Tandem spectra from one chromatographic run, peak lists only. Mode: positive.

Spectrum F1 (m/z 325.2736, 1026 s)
<data>
  <ion mz="307.1910" intensity="0.766"/>
  <ion mz="109.0900" intensity="0.541"/>
  <ion mz="97.1051" intensity="0.656"/>
  <ion mz="95.1290" intensity="0.763"/>
  <ion mz="85.1141" intensity="0.375"/>
  <ion mz="81.0721" intensity="0.608"/>
  <ion mz="71.0680" intensity="0.404"/>
  <ion mz="69.0190" intensity="0.906"/>
  <ion mz="57.0020" intensity="1.000"/>
  <ion mz="55.0041" intensity="0.449"/>
</data>

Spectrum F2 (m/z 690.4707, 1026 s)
<data>
  <ion mz="674.5530" intensity="0.032"/>
  <ion mz="590.3011" intensity="0.033"/>
  <ion mz="214.0640" intensity="0.059"/>
  <ion mz="196.2340" intensity="0.108"/>
  <ion mz="186.0500" intensity="0.097"/>
  <ion mz="185.0110" intensity="0.218"/>
  <ion mz="184.0311" intensity="1.000"/>
</data>

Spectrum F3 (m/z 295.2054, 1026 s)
<data>
  <ion mz="277.2010" intensity="0.054"/>
  <ion mz="239.0370" intensity="0.046"/>
  <ion mz="227.0350" intensity="0.190"/>
  <ion mz="225.0540" intensity="1.000"/>
  <ion mz="221.0520" intensity="0.047"/>
  <ion mz="95.0810" intensity="0.047"/>
  <ion mz="91.0181" intensity="0.304"/>
  <ion mz="81.0500" intensity="0.042"/>
  <ion mz="72.9921" intensity="0.109"/>
  <ion mz="57.0401" intensity="0.070"/>
</data>

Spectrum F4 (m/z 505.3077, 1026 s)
<data>
  <ion mz="487.2660" intensity="0.118"/>
  <ion mz="470.3490" intensity="0.091"/>
  <ion mz="469.3730" intensity="0.109"/>
  <ion mz="449.2070" intensity="0.639"/>
  <ion mz="445.3460" intensity="0.229"/>
  <ion mz="418.7970" intensity="0.112"/>
  <ion mz="393.2040" intensity="1.000"/>
  <ion mz="377.2990" intensity="0.202"/>
  <ion mz="337.1900" intensity="0.136"/>
  <ion mz="121.0541" intensity="0.134"/>
</data>

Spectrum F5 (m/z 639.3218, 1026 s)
<data>
  <ion mz="622.0601" intensity="0.193"/>
  <ion mz="621.2270" intensity="0.317"/>
  <ion mz="604.2720" intensity="0.178"/>
  <ion mz="583.2990" intensity="1.000"/>
  <ion mz="582.0950" intensity="0.268"/>
  <ion mz="579.4450" intensity="0.201"/>
  <ion mz="527.2620" intensity="0.412"/>
  <ion mz="526.3730" intensity="0.174"/>
  <ion mz="286.2010" intensity="0.340"/>
  <ion mz="184.0550" intensity="0.741"/>
</data>

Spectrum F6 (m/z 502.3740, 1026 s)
<data>
  <ion mz="382.2740" intensity="0.643"/>
  <ion mz="381.2921" intensity="0.211"/>
  <ion mz="341.1960" intensity="0.415"/>
  <ion mz="327.2500" intensity="0.330"/>
  <ion mz="308.3430" intensity="0.707"/>
  <ion mz="160.0050" intensity="0.402"/>
  <ion mz="159.0311" intensity="1.000"/>
  <ion mz="133.0470" intensity="0.225"/>
  <ion mz="88.0950" intensity="0.606"/>
  <ion mz="74.0381" intensity="0.241"/>
</data>

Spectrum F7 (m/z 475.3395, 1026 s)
<data>
  <ion mz="457.3101" intensity="0.050"/>
  <ion mz="419.2670" intensity="0.821"/>
  <ion mz="391.2231" intensity="0.052"/>
  <ion mz="363.2161" intensity="1.000"/>
  <ion mz="345.1880" intensity="0.071"/>
  <ion mz="326.2111" intensity="0.219"/>
  <ion mz="307.1411" intensity="0.271"/>
  <ion mz="213.0580" intensity="0.058"/>
  <ion mz="149.0850" intensity="0.051"/>
  <ion mz="81.0031" intensity="0.047"/>
</data>

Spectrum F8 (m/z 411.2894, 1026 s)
<data>
  <ion mz="355.2600" intensity="1.000"/>
  <ion mz="327.1270" intensity="0.193"/>
  <ion mz="123.1240" intensity="0.206"/>
  <ion mz="113.0890" intensity="0.389"/>
  <ion mz="109.1440" intensity="0.288"/>
  <ion mz="95.1131" intensity="0.541"/>
  <ion mz="85.0321" intensity="0.497"/>
  <ion mz="71.0411" intensity="0.273"/>
  <ion mz="68.9960" intensity="0.163"/>
  <ion mz="56.9571" intensity="0.380"/>
</data>

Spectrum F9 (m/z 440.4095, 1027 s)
<data>
  <ion mz="440.4150" intensity="1.000"/>
  <ion mz="405.3310" intensity="0.029"/>
  <ion mz="380.3330" intensity="0.057"/>
  <ion mz="340.3590" intensity="0.569"/>
  <ion mz="300.2880" intensity="0.143"/>
  <ion mz="283.2270" intensity="0.157"/>
  <ion mz="184.0851" intensity="0.030"/>
  <ion mz="123.1190" intensity="0.022"/>
  <ion mz="85.0891" intensity="0.024"/>
  <ion mz="61.9940" intensity="0.036"/>
</data>

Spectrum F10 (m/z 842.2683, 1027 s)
<data>
  <ion mz="842.2770" intensity="1.000"/>
  <ion mz="824.3740" intensity="0.177"/>
  <ion mz="796.2521" intensity="0.130"/>
  <ion mz="782.1750" intensity="0.368"/>
  <ion mz="696.1350" intensity="0.322"/>
  <ion mz="656.0551" intensity="0.148"/>
  <ion mz="654.1320" intensity="0.175"/>
  <ion mz="321.2670" intensity="0.087"/>
  <ion mz="221.0751" intensity="0.084"/>
  <ion mz="151.0880" intensity="0.094"/>
</data>

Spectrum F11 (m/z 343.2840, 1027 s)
<data>
  <ion mz="325.2541" intensity="1.000"/>
  <ion mz="287.0940" intensity="0.706"/>
  <ion mz="163.0901" intensity="0.965"/>
  <ion mz="135.0531" intensity="0.534"/>
  <ion mz="121.0470" intensity="0.478"/>
  <ion mz="97.0590" intensity="0.550"/>
  <ion mz="95.0410" intensity="0.544"/>
  <ion mz="83.0810" intensity="0.412"/>
  <ion mz="68.9570" intensity="0.483"/>
  <ion mz="56.9341" intensity="0.634"/>
</data>

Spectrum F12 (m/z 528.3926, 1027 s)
<data>
  <ion mz="510.4301" intensity="0.210"/>
  <ion mz="258.0681" intensity="0.035"/>
  <ion mz="184.0511" intensity="1.000"/>
  <ion mz="133.0181" intensity="0.041"/>
  <ion mz="104.0630" intensity="0.753"/>
  <ion mz="86.0820" intensity="0.062"/>
</data>

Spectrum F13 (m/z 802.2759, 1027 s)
<data>
  <ion mz="308.2420" intensity="1.000"/>
  <ion mz="307.1821" intensity="0.140"/>
  <ion mz="306.1501" intensity="0.095"/>
  <ion mz="290.2621" intensity="0.344"/>
  <ion mz="282.2860" intensity="0.168"/>
  <ion mz="280.1910" intensity="0.104"/>
  <ion mz="265.3290" intensity="0.172"/>
  <ion mz="139.9721" intensity="0.080"/>
  <ion mz="112.0440" intensity="0.080"/>
  <ion mz="95.1130" intensity="0.140"/>
</data>

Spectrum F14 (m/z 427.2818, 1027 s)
<data>
  <ion mz="324.3510" intensity="0.144"/>
  <ion mz="203.1060" intensity="1.000"/>
  <ion mz="185.1021" intensity="0.298"/>
  <ion mz="149.0401" intensity="0.034"/>
  <ion mz="139.0791" intensity="0.300"/>
  <ion mz="121.1411" intensity="0.134"/>
  <ion mz="97.1261" intensity="0.031"/>
  <ion mz="81.0800" intensity="0.040"/>
  <ion mz="71.0670" intensity="0.156"/>
  <ion mz="56.9991" intensity="0.100"/>
</data>

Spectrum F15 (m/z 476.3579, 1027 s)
<data>
  <ion mz="381.2891" intensity="1.000"/>
  <ion mz="369.0760" intensity="0.573"/>
  <ion mz="313.2220" intensity="0.412"/>
  <ion mz="299.0310" intensity="0.712"/>
  <ion mz="295.1111" intensity="0.653"/>
  <ion mz="238.9841" intensity="0.918"/>
  <ion mz="225.0750" intensity="0.750"/>
  <ion mz="221.1040" intensity="0.618"/>
  <ion mz="167.0020" intensity="0.389"/>
  <ion mz="149.0101" intensity="0.472"/>
</data>

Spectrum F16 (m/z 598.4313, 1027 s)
<data>
  <ion mz="366.3401" intensity="0.041"/>
  <ion mz="340.3140" intensity="1.000"/>
  <ion mz="300.2981" intensity="0.033"/>
  <ion mz="283.2680" intensity="0.091"/>
  <ion mz="123.1430" intensity="0.139"/>
</data>

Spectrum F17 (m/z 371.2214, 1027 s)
<data>
  <ion mz="371.2260" intensity="0.109"/>
  <ion mz="319.1341" intensity="0.200"/>
  <ion mz="301.1250" intensity="1.000"/>
  <ion mz="285.0500" intensity="0.239"/>
  <ion mz="147.0791" intensity="0.102"/>
  <ion mz="129.1270" intensity="0.239"/>
  <ion mz="111.0711" intensity="0.176"/>
  <ion mz="101.0530" intensity="0.106"/>
  <ion mz="91.0770" intensity="0.143"/>
  <ion mz="72.9980" intensity="0.145"/>
</data>

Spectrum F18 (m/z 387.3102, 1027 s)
<data>
  <ion mz="239.2080" intensity="0.252"/>
  <ion mz="227.0250" intensity="0.438"/>
  <ion mz="225.1110" intensity="0.287"/>
  <ion mz="95.0480" intensity="0.430"/>
  <ion mz="85.0590" intensity="0.277"/>
  <ion mz="83.0000" intensity="0.309"/>
  <ion mz="81.0201" intensity="0.278"/>
  <ion mz="75.0670" intensity="0.621"/>
  <ion mz="71.0291" intensity="0.341"/>
  <ion mz="56.9410" intensity="1.000"/>
</data>

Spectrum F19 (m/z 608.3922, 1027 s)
<data>
  <ion mz="591.5020" intensity="0.030"/>
  <ion mz="549.5120" intensity="0.036"/>
  <ion mz="185.0300" intensity="0.277"/>
  <ion mz="184.1600" intensity="1.000"/>
</data>

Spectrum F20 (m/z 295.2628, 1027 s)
<data>
  <ion mz="239.1860" intensity="0.057"/>
  <ion mz="227.0390" intensity="0.142"/>
  <ion mz="225.0280" intensity="1.000"/>
  <ion mz="221.1460" intensity="0.048"/>
  <ion mz="95.0350" intensity="0.048"/>
  <ion mz="91.0480" intensity="0.239"/>
  <ion mz="83.0340" intensity="0.049"/>
  <ion mz="80.9840" intensity="0.057"/>
  <ion mz="73.0151" intensity="0.226"/>
  <ion mz="56.9760" intensity="0.138"/>
</data>

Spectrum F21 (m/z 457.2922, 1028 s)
<data>
  <ion mz="308.3220" intensity="0.177"/>
  <ion mz="203.1800" intensity="0.035"/>
  <ion mz="127.1090" intensity="1.000"/>
  <ion mz="109.1090" intensity="0.224"/>
</data>

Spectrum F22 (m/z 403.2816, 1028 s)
<data>
  <ion mz="297.0990" intensity="1.000"/>
  <ion mz="241.2740" intensity="0.359"/>
  <ion mz="240.9500" intensity="0.347"/>
  <ion mz="238.9710" intensity="0.438"/>
  <ion mz="227.0110" intensity="0.812"/>
  <ion mz="225.0200" intensity="0.514"/>
  <ion mz="223.1240" intensity="0.331"/>
  <ion mz="221.1210" intensity="0.311"/>
  <ion mz="100.0131" intensity="0.250"/>
  <ion mz="99.1020" intensity="0.593"/>
</data>

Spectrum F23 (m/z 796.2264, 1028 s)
<data>
  <ion mz="689.9290" intensity="0.304"/>
  <ion mz="531.7230" intensity="0.279"/>
  <ion mz="465.3961" intensity="0.389"/>
  <ion mz="454.3401" intensity="0.401"/>
  <ion mz="430.4921" intensity="0.303"/>
  <ion mz="296.2291" intensity="0.381"/>
  <ion mz="201.1500" intensity="0.223"/>
  <ion mz="196.9300" intensity="0.242"/>
  <ion mz="183.9740" intensity="1.000"/>
  <ion mz="137.1480" intensity="0.204"/>
</data>

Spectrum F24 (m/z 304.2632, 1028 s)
<data>
  <ion mz="187.1081" intensity="0.345"/>
  <ion mz="173.1121" intensity="0.363"/>
  <ion mz="159.0220" intensity="0.428"/>
  <ion mz="133.0820" intensity="0.244"/>
  <ion mz="123.0661" intensity="0.309"/>
  <ion mz="117.0240" intensity="0.285"/>
  <ion mz="112.9960" intensity="0.396"/>
  <ion mz="98.9900" intensity="0.329"/>
  <ion mz="69.0150" intensity="1.000"/>
  <ion mz="56.9400" intensity="0.250"/>
</data>

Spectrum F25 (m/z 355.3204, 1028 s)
<data>
  <ion mz="337.2231" intensity="0.295"/>
  <ion mz="285.0651" intensity="1.000"/>
  <ion mz="123.0920" intensity="0.270"/>
  <ion mz="109.1340" intensity="0.412"/>
  <ion mz="95.0400" intensity="0.488"/>
  <ion mz="91.0370" intensity="0.528"/>
  <ion mz="83.0770" intensity="0.314"/>
  <ion mz="81.0910" intensity="0.272"/>
  <ion mz="72.9721" intensity="0.743"/>
  <ion mz="57.0111" intensity="0.323"/>
</data>

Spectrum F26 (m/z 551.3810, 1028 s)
<data>
  <ion mz="551.3851" intensity="0.521"/>
  <ion mz="492.3520" intensity="1.000"/>
  <ion mz="240.0250" intensity="0.235"/>
  <ion mz="239.0700" intensity="0.313"/>
  <ion mz="226.1070" intensity="0.131"/>
  <ion mz="225.0170" intensity="0.183"/>
  <ion mz="222.0441" intensity="0.172"/>
  <ion mz="221.0220" intensity="0.231"/>
  <ion mz="184.0470" intensity="0.167"/>
  <ion mz="104.0500" intensity="0.556"/>
</data>

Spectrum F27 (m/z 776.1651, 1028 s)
<data>
  <ion mz="716.1240" intensity="0.519"/>
  <ion mz="605.9800" intensity="0.310"/>
  <ion mz="579.0261" intensity="0.310"/>
  <ion mz="542.9000" intensity="0.632"/>
  <ion mz="514.9091" intensity="0.326"/>
  <ion mz="510.9261" intensity="1.000"/>
  <ion mz="468.9160" intensity="0.413"/>
  <ion mz="426.9540" intensity="0.411"/>
  <ion mz="280.2031" intensity="0.384"/>
  <ion mz="198.2310" intensity="0.606"/>
</data>

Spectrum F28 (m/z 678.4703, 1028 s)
<data>
  <ion mz="184.9850" intensity="0.176"/>
  <ion mz="184.0251" intensity="1.000"/>
</data>

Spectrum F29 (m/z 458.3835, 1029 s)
<data>
  <ion mz="403.2560" intensity="0.161"/>
  <ion mz="381.3300" intensity="0.136"/>
  <ion mz="239.1030" intensity="0.160"/>
  <ion mz="224.9691" intensity="0.181"/>
  <ion mz="221.0650" intensity="0.119"/>
  <ion mz="166.9621" intensity="0.093"/>
  <ion mz="149.0450" intensity="0.110"/>
  <ion mz="128.0741" intensity="0.456"/>
  <ion mz="127.0721" intensity="1.000"/>
  <ion mz="109.1220" intensity="0.281"/>
</data>

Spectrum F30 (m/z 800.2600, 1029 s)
<data>
  <ion mz="782.2521" intensity="0.181"/>
  <ion mz="617.4280" intensity="0.137"/>
  <ion mz="322.2580" intensity="0.605"/>
  <ion mz="304.1400" intensity="0.503"/>
  <ion mz="278.2440" intensity="1.000"/>
  <ion mz="261.0570" intensity="0.191"/>
  <ion mz="184.0941" intensity="0.298"/>
  <ion mz="179.1210" intensity="0.184"/>
  <ion mz="121.0730" intensity="0.153"/>
  <ion mz="95.0600" intensity="0.257"/>
</data>

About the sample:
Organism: Homo sapiens
Instrument: Orbitrap Eclipse
This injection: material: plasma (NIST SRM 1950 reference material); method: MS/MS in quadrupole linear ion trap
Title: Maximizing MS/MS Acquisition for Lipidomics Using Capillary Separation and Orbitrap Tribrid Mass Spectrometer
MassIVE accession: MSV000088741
